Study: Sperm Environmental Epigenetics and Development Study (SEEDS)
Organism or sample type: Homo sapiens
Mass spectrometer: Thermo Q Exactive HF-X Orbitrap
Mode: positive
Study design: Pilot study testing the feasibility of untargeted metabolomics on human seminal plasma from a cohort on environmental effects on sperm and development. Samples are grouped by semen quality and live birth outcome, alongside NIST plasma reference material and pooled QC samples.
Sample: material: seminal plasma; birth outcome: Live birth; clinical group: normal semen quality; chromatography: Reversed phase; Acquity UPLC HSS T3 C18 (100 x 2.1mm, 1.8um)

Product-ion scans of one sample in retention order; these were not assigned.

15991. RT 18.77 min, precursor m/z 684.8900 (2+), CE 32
strong (>30%): 264.2686 204.0867 186.0763 126.0551
medium (5-30%): 138.0549 144.0657 279.0027 279.9988 265.2719 333.0237 604.6025 168.0653 1003.6430 1002.6501 321.0254 381.0324 282.2791 261.0038

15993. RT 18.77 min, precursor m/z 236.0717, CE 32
strong (>30%): 107.9616 174.0065 176.0226 125.9725
medium (5-30%): 108.9597 175.9977 127.9686 51.9404 130.9438 105.0337 83.9300 221.9554 207.9673 106.9642 194.0001 119.9508 208.0483 189.9577

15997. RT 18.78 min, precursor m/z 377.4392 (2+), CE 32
strong (>30%): 349.4084 349.9067
medium (5-30%): 340.4046 358.4154 356.4139 296.9533 316.9589 328.3991 321.3808 278.9447 340.9007 202.8739 337.4093 358.9150 348.9106 347.4124 356.9157 312.3686

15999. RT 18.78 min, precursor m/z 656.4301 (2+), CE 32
strong (>30%): 264.2687 138.0549 204.0869 126.0553
medium (5-30%): 604.6027 186.0767 144.0657 168.0664 928.7030 265.2747 252.2726 586.5878 605.6055 282.2793 302.7905
weak (<5%): 96.0440 610.8549 890.0394

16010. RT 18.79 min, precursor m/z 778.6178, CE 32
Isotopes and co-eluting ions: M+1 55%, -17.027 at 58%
strong (>30%): 778.6167
weak (<5%): 184.0747 203.0535 598.5561 616.5712

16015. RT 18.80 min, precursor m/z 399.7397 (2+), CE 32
strong (>30%): 311.2941 302.8038 183.0064
medium (5-30%): 105.0332 335.1697 384.9604 318.3448 478.3142 727.7568 213.9538 141.7253 266.9830

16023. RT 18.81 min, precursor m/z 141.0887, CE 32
strong (>30%): 127.0349 113.0189
medium (5-30%): 127.0152 95.0083 110.9408 116.9664 114.0917 130.9823 97.9331 80.9453 79.0133 96.9628 112.9562
weak (<5%): 64.9357 109.0240 98.9418 81.0321 94.9959

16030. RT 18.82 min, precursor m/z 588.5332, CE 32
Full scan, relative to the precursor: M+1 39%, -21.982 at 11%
strong (>30%): 588.5336
weak (<5%): 147.1200

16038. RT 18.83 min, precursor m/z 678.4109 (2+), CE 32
strong (>30%): 678.4026 314.2764 313.2734 1333.8341 1334.8347 968.7030
medium (5-30%): 365.2639 364.2620 806.6288 95.0860 388.1237 184.0746 314.3544 315.2759 338.1629 969.6473 302.7958 543.0154

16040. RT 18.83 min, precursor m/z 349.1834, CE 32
strong (>30%): 349.1829
medium (5-30%): 320.9591 302.9461 272.9812 200.8795
weak (<5%): 218.8916 216.8724 139.0143 338.9607 199.8714 80.9475 228.8752 217.8831 196.9725 284.9398 153.1456 259.9331

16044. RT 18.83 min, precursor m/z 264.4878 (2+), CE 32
strong (>30%): 227.4517 234.4594 236.4571 227.9521
medium (5-30%): 220.4442 146.9742 243.4642 236.9557 289.9194 234.9597 229.4496 96.9371 128.9647 218.4489 74.9374 209.8784 82.0658 220.9450

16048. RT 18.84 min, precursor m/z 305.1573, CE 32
strong (>30%): 305.1578 220.8839 218.8680 202.8733
medium (5-30%): 219.8746 290.9622 201.8655 67.9350 203.8793 234.8993 242.9046 51.9402 216.8902 221.8844 230.8671 84.9379 232.8822
weak (<5%): 217.8568

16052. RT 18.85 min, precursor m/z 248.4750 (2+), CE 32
strong (>30%): 227.4512 188.0229 159.0651 220.4437 236.4574 234.0304 146.9749 227.9545 189.0078 147.9915
medium (5-30%): 289.9189 186.0076 229.4488 96.9380 220.9455 233.1556 115.0756 234.4625

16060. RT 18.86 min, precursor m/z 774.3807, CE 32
strong (>30%): 184.0735
medium (5-30%): 164.0086 86.0966 124.9998 120.9665
weak (<5%): 731.4910 439.9144 95.0849 81.0704 598.8839 60.0807 633.5261 93.0693 185.0771 67.0540 121.1012 302.7966 405.8752

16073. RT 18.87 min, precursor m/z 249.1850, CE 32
strong (>30%): 249.1862
medium (5-30%): 233.1541
weak (<5%): 147.9913 227.9501 146.9741 189.0061 115.0757 96.9374 220.9467 217.0097 203.8832 161.0991 236.9576 203.0294 235.0180 193.9972 162.9907 116.9852

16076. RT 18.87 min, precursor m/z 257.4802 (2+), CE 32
strong (>30%): 210.9720 180.9607 196.9565 202.8860 194.9763 217.8839 218.8816 125.0265
medium (5-30%): 224.9878 227.4553 219.8790 216.8748 242.9956 203.8845 220.8874 214.9659 200.8962 182.9418

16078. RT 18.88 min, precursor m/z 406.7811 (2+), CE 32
strong (>30%): 97.0278 85.0279 177.9679 145.0484 264.2678 360.2118 57.0701 429.2686 71.0856
medium (5-30%): 127.0370 237.9895 216.2042 91.0543 87.0437 67.0542

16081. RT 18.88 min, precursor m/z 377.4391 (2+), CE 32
strong (>30%): 349.4089 349.9069 340.4033
medium (5-30%): 358.4152 340.9027 296.9526 356.4142 328.3996 278.9415 321.3767 331.3983 347.4108 358.9121 328.9033 316.9628 348.9125 260.9295 202.8705

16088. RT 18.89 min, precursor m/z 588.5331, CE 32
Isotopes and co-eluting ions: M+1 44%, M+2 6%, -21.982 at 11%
strong (>30%): 588.5331
weak (<5%): 147.1198

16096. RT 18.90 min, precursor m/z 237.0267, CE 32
strong (>30%): 108.9593 223.0636 106.9437
medium (5-30%): 71.0493 191.0192 222.9534 207.0666 126.9697 209.0338 150.9908 93.9356 120.9589 122.9742 148.9713 94.9435 76.9333 205.0031 73.0463

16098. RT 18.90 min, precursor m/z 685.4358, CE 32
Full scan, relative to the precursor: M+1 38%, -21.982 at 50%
strong (>30%): 685.4356
weak (<5%): 184.0747 670.4052 366.0173

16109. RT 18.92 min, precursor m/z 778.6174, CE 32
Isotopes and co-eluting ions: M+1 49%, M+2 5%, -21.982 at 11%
strong (>30%): 778.6171
weak (<5%): 203.0527 598.5594 184.0738 616.5577

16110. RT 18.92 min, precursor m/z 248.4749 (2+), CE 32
strong (>30%): 227.4515 188.0215 236.4567 159.0657 220.4426 234.0284 289.9200 147.9909 146.9748
medium (5-30%): 189.0087 229.4500 227.9534 115.0748 234.4589 233.1547 96.9377 186.0074 217.0101

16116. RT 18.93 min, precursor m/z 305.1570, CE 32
strong (>30%): 305.1578 220.8839 218.8681 202.8732
medium (5-30%): 290.9629 219.8746 201.8656 67.9350 203.8797 234.8993 242.9046 51.9403 216.8902 221.8849 230.8664 217.8567
weak (<5%): 84.9376 232.8816

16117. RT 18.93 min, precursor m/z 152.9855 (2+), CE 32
strong (>30%): 106.9638 104.9482 88.9532 116.9460
medium (5-30%): 120.9794 118.9636 134.9585 74.9376 91.9403 125.0393
weak (<5%): 58.9430 92.9487 108.9595 91.9670 139.0547 118.9437 75.9353 122.9586

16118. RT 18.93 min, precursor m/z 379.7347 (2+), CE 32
strong (>30%): 260.1121 57.0700 100.1121 259.1109 71.0858 258.6146
medium (5-30%): 476.1749 474.1717 473.1723 229.9388 228.9393 350.9142 495.2180 494.2146 347.1684 95.0856 81.0696 83.0861

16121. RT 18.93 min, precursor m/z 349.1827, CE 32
strong (>30%): 349.1831
medium (5-30%): 320.9577 302.9458 272.9810 218.8909 200.8793 216.8728
weak (<5%): 139.0160 268.9903 217.8825 338.9735 232.9064 132.0136 284.7707 199.8680 102.0692 60.0302

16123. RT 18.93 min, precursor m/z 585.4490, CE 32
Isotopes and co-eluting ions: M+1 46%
strong (>30%): 585.4509
medium (5-30%): 552.4510 529.3782 264.2741
weak (<5%): 286.9622 65.0461 53.0148

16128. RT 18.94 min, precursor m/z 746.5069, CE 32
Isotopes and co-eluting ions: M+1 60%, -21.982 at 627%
strong (>30%): 184.0736 746.5071 167.9798
medium (5-30%): 124.9376 185.0766 185.9906 86.0964 124.9997 142.9476 226.0217
weak (<5%): 182.9798 703.4659 186.0767 60.0811 82.9386 87.0998 421.2120 399.2291

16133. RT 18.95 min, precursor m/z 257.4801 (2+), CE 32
strong (>30%): 210.9716 196.9569 180.9615 202.8872 194.9773 218.8834 125.0268
medium (5-30%): 217.8825 224.9880 211.9752 219.8768 210.9303 199.8806 203.8815 166.9457 67.9352 243.0007 51.9406

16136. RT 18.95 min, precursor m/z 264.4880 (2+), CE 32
strong (>30%): 227.4516 234.4592 236.4565 227.9520
medium (5-30%): 220.4436 146.9747 243.4644 289.9176 236.9566 234.9604 96.9380 229.4480 128.9634 218.4468 74.9375 220.9435 226.9546 241.8576

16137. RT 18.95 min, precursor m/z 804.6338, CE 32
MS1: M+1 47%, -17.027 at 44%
strong (>30%): 804.6338
medium (5-30%): 746.5115
weak (<5%): 184.0741 167.9805 124.9380 185.9910 264.2687 203.0509 624.5643 185.0772 201.1393 747.5198 142.9494

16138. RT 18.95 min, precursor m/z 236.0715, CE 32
strong (>30%): 107.9618 174.0063 176.0225 108.9595 125.9719
medium (5-30%): 106.9634 83.9301 175.9969 221.9554 105.0336 51.9405 130.9437 207.9683 106.9436 208.0474 189.9570 127.9685 104.9483

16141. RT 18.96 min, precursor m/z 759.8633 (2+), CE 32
strong (>30%): 184.0735
weak (<5%): 125.0000 598.8918 340.1809 495.2156 496.2121 185.0764 637.4530 254.9709 242.9706 439.9149 599.8912 636.4546 463.1898 216.9542 198.9438

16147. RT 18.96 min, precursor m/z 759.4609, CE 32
strong (>30%): 184.0735
medium (5-30%): 86.0964 340.1813 495.2151 125.0000 242.9716
weak (<5%): 198.9447 254.9713 216.9547 463.1896 224.9601 636.4498 217.0344 241.9726 759.4599 279.2675 598.8942 60.0812

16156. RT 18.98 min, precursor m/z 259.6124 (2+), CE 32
strong (>30%): 245.0507 215.0402 219.8760
medium (5-30%): 201.8656 218.8689 185.0278 197.0288 246.0533 216.0422 203.8813 67.9347 228.9424 227.0539 199.9568 229.9392 125.0266 220.8842
weak (<5%): 213.0327

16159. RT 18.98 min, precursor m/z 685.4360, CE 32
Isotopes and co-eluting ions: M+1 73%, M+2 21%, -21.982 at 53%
strong (>30%): 685.4351
medium (5-30%): 266.2850
weak (<5%): 184.0740 267.2858 84.0814 345.7253 289.2815

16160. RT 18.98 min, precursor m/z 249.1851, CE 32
strong (>30%): 249.1861
medium (5-30%): 233.1534 146.9746
weak (<5%): 147.9923 189.0082 227.9526 96.9379 236.9581 203.8814 209.8779 115.0751 116.9838 235.0239 220.9444 217.0120 219.1391 120.9792 241.8608

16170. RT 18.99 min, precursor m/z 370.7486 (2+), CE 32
strong (>30%): 322.9518 304.9415 202.8734 310.9318 311.2936 220.8839
medium (5-30%): 218.8683 324.9480 292.9179 342.8792 336.9701 328.9424 286.9331 335.3934 342.4027 342.9627 433.2046 184.8649

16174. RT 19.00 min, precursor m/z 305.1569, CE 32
strong (>30%): 305.1580 220.8838 218.8681 202.8734
medium (5-30%): 290.9616 201.8658 219.8747 67.9350 203.8792 242.9047 234.8995 216.8907 51.9403 84.9375 221.8840 272.9486 230.8656
weak (<5%): 217.8555

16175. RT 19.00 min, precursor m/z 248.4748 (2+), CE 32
strong (>30%): 227.4514 188.0211 220.4453 159.0660 236.4565 227.9516 146.9751
medium (5-30%): 234.0294 229.4501 147.9911 289.9214 189.0069 96.9379 236.9597 233.1532 186.0077 115.0752 302.7967

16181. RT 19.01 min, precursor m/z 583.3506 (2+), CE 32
strong (>30%): 264.2687
medium (5-30%): 286.9602 265.2730 604.6039 230.9338 381.0337 382.0316 97.0285 411.7932 412.2915 553.2224 279.0018 91.0390 85.0287 236.9902 492.8181 282.2804 279.9990

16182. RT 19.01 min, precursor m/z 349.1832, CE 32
strong (>30%): 349.1831
medium (5-30%): 320.9609 302.9462 200.8796 216.8746
weak (<5%): 218.8924 272.9818 139.0154 338.9712 232.9053 199.8720 217.8789 232.9546 220.8850 214.8991

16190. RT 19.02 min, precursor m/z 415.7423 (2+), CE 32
strong (>30%): 91.0544 519.1577 184.0733 383.1649 382.1697
medium (5-30%): 81.0693 518.1624 67.0546 399.7806 89.0594 302.8030 95.0856 93.0695 79.0537 202.8703 699.9059 246.0843 261.2225

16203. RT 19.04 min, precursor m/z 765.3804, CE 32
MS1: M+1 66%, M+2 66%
strong (>30%): 664.3193 552.1932 592.2262
medium (5-30%): 608.2562 420.0992 648.2867 765.3782 663.3084 696.3171 536.1647 319.9968 262.2527 632.2563 264.2698 102.0913
weak (<5%): 719.3707 607.2542 496.1285

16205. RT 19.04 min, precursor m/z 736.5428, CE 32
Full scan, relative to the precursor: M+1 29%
strong (>30%): 74.0965
weak (<5%): 184.0739 495.2708 439.2076 302.7978

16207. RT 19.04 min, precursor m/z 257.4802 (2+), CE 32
strong (>30%): 210.9716 196.9560 180.9613 125.0266 202.8848 194.9767 218.8817 217.8825 224.9864
medium (5-30%): 227.4514 243.0020 166.9473 182.9404 216.8845 203.8821 140.0680 197.9577 219.8807

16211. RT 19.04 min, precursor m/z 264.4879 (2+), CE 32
strong (>30%): 227.4518 234.4599 236.4572
medium (5-30%): 227.9524 220.4445 146.9751 243.4643 234.9597 289.9202 236.9568 229.4487 96.9379 128.9641 243.9674 241.8599 218.4454 209.8790 220.9441

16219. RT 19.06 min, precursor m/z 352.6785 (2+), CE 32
strong (>30%): 352.6784
medium (5-30%): 323.9542 459.2648 278.0800 262.0487 403.2038 305.9442 324.6470 191.1429 203.8733 57.0701 221.8837 324.9563 271.1098 222.0183 246.0917 344.6616 291.0774

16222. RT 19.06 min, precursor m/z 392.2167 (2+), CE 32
strong (>30%): 352.6785 353.1786
medium (5-30%): 359.6890 57.0703 147.1164 377.7420 459.2691
weak (<5%): 403.2030 378.2386 278.0799 149.0584 262.0508 360.6888 279.0791 266.9821 360.1911 270.2788 148.1191

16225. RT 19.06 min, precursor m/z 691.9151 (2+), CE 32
strong (>30%): 691.9177 647.4235 648.4395
medium (5-30%): 721.3820 720.3805 722.3696 479.2372 535.2969 1326.7802 705.3513 423.1737 591.3658 665.3217 552.1954 650.2928 664.3173 147.1180 706.3530

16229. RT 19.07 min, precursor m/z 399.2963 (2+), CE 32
strong (>30%): 184.0734 390.2879
medium (5-30%): 86.0962 293.1507 264.2696 390.7962 180.9576 57.0702 294.1611 147.1165 162.9466 240.0312 104.1070 129.5236 300.1604 125.0006 184.0357 256.0034

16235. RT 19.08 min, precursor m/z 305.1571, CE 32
strong (>30%): 305.1574 220.8838 218.8680 202.8734
medium (5-30%): 219.8751 290.9630 67.9350 201.8652 203.8798 234.8990 242.9051 51.9403 216.8890 221.8845 84.9374 230.8666
weak (<5%): 232.8838 217.8568

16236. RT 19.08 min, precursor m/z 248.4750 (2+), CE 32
strong (>30%): 227.4521 236.4574 159.0647 220.4452 188.0228 146.9742
medium (5-30%): 96.9380 234.0298 229.4498 227.9539 289.9202 189.0062 147.9926 186.0083 99.0437 236.9611 217.0093 233.1564

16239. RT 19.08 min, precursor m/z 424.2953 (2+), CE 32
strong (>30%): 184.0734 399.7766 399.2774
medium (5-30%): 293.1512 398.7762 294.1591 86.0964 408.7826 259.0013 300.1598 264.2692 293.6537 125.0005
weak (<5%): 408.2851 552.3071 415.7950 286.1453 104.1068

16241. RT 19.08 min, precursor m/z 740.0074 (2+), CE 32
strong (>30%): 740.0039 730.5067 730.9965 184.0734 731.4862
medium (5-30%): 264.2686 843.3672 844.3681 451.7234 558.5611 701.4702 452.2228 576.5712 700.9739 336.3233 495.2651 701.9642 787.3036

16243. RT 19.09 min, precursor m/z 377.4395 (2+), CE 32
strong (>30%): 349.4082 349.9078 340.4027
medium (5-30%): 358.4131 296.9536 328.3985 356.4156 353.6783 340.9032 356.9138 278.9428 316.9612 358.9102 348.9113 337.4070 353.1809 328.9071 218.8679

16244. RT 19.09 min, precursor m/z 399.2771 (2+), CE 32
strong (>30%): 184.0735 390.2892
medium (5-30%): 293.1529 86.0965 264.2706 390.7916 180.9579 198.9697 57.0702 162.9469 125.0003 294.1584 104.1068
weak (<5%): 147.1173 243.6369 390.1738 300.1624 259.0027

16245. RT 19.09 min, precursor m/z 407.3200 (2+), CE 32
strong (>30%): 398.2774 397.7776 256.0031 391.3086 398.7791 184.0736
medium (5-30%): 400.3109 104.1072 382.3037 391.8077 57.0701 86.0966 264.2706 93.0701 81.0697 95.0860 67.0544 359.1888

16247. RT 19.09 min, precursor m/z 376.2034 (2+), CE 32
strong (>30%): 352.6760 348.4111 302.7750 90.9762
medium (5-30%): 348.9162 296.9532 355.4172 266.9848 320.8704 302.8492 353.1791 339.4023 64.7031 147.1206 101.6526 69.0948 278.9408 162.7208

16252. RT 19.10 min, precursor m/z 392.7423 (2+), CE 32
strong (>30%): 352.6787 353.1788 353.6775
medium (5-30%): 294.3146 149.0594 266.9818 57.0698 459.2637 270.2805 403.2026 260.1121 147.1158 377.9298 279.0809
weak (<5%): 259.1159 95.0866 278.0802 149.0232

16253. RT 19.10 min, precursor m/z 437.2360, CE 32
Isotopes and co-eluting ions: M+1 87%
strong (>30%): 437.2351
weak (<5%): 184.0729 398.7729 202.8715 398.2811 210.2604

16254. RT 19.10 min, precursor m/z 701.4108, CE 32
strong (>30%): 701.4037
medium (5-30%): 669.4617 124.9385 184.0735

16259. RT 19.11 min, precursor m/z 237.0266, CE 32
strong (>30%): 108.9594 223.0632 106.9436
medium (5-30%): 71.0491 191.0197 150.9899 222.9531 209.0333 122.9753 76.9332 120.9598 94.9439 148.9711 161.0097 93.9356 205.0048 177.0034 126.9688

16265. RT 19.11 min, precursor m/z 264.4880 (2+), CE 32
strong (>30%): 227.4516 234.4595 236.4571 227.9519
medium (5-30%): 220.4444 146.9746 234.9608 289.9176 243.4648 236.9560 229.4480 96.9381 220.9443 128.9646 218.4455 241.8591 209.8778 226.9554

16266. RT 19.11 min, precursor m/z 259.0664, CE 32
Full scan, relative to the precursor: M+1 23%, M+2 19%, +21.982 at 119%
strong (>30%): 215.0401 245.0505
medium (5-30%): 185.0297 218.8679 219.8759 197.0293 167.0188 201.8637 227.0508 201.0254 220.8825 67.9347 203.8823
weak (<5%): 183.0138 170.1180 231.0372 213.0198 83.9298

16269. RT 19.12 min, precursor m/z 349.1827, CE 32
strong (>30%): 349.1830
medium (5-30%): 320.9577 200.8788 302.9460 218.8913 216.8734
weak (<5%): 272.9840 139.0163 302.8155 199.8712 303.9489 105.0334

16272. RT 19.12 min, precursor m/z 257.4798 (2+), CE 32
strong (>30%): 210.9721 180.9610 196.9562 194.9769 202.8855 125.0268 218.8830 224.9877
medium (5-30%): 217.8850 243.0005 227.4546 67.9348 203.8809 140.0688 228.9818 182.9409 219.8772 166.9461

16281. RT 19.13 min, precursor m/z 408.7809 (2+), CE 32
strong (>30%): 184.0735
medium (5-30%): 399.7761 399.2743 86.0967 279.1367 259.0020 400.2774 408.7841 104.1074 401.3137 392.3027 125.0000 383.3029 93.0698 95.0850 352.6796 280.1404
weak (<5%): 185.0758

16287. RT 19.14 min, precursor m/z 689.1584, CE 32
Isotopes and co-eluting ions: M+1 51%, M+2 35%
strong (>30%): 689.1581
weak (<5%): 73.0463 432.0806 220.9385

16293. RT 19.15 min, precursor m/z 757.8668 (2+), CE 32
strong (>30%): 598.8904 757.8658 184.0730 439.9176 612.9052
medium (5-30%): 916.8560 596.8915 599.8949 698.5029 578.5880 453.9337 917.8317 594.8984 435.9171 771.8676 146.9821 584.9047 302.7971

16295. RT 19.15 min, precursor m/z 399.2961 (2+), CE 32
strong (>30%): 184.0733 390.2927
medium (5-30%): 86.0967 279.1385 236.2378 390.7898 162.9469 180.9597 384.9658 129.5249 104.1072 184.1082 93.0709 198.9668 293.1488 256.0021 280.1419 364.4048

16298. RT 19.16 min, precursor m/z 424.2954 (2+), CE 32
strong (>30%): 184.0734 399.7764
medium (5-30%): 399.2773 279.1360 398.7756 280.1432 86.0963 408.7814 286.1437 415.7906 259.0013 293.1521 408.2862 236.2367 279.6385
weak (<5%): 124.9998 256.0016 614.4797

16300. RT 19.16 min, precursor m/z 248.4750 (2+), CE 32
strong (>30%): 227.4514 188.0221 146.9744 220.4443 236.4559 159.0644 147.9914 227.9512 289.9212
medium (5-30%): 229.4483 189.0057 234.0274 186.0064 236.9566 96.9374 216.0174 233.1541 99.0437
